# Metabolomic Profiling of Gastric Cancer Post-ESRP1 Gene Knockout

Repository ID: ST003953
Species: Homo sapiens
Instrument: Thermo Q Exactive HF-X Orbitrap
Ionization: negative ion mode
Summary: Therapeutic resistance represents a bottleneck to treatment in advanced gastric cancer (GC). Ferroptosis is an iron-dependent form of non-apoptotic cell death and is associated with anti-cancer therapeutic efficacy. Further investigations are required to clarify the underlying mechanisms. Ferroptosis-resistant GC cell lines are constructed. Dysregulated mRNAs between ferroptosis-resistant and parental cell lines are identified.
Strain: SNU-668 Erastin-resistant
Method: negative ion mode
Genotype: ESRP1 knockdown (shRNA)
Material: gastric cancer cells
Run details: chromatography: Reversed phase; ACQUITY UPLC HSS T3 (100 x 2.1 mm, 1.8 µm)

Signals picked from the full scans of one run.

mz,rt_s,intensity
119.9460,24,4.1e5
243.9559,24,3.7e5
116.9199,24,3.2e5
466.8916,24,3.1e5
259.0785,25,2.6e6
352.9118,25,2.0e6
284.9245,25,1.8e6
408.9333,25,1.3e6
132.9225,25,1.2e6
129.9748,25,1.2e6
102.9877,25,1.2e6
327.0658,25,1.1e6
338.9886,25,9.1e5
354.9088,25,8.2e5
476.9204,25,7.6e5
286.9217,25,7.6e5
242.9395,25,6.1e5
368.9988,25,4.0e5
424.9072,25,3.4e5
492.8931,25,2.9e5
378.9145,25,3.0e6
430.9276,25,2.1e6
310.9273,25,1.5e6
349.0605,25,1.2e6
417.0477,25,1.0e6
498.9152,25,9.9e5
281.0730,25,9.7e5
374.9062,25,9.6e5
514.8886,25,9.4e5
394.8885,25,6.7e5
458.8678,25,6.7e5
526.8546,25,5.2e5
485.0347,25,5.1e5
433.0215,25,4.2e5
510.8807,25,4.0e5
594.8418,25,3.7e5
360.9707,25,3.1e5
460.8648,25,3.1e5
402.9066,25,2.9e5
312.9248,25,2.9e5
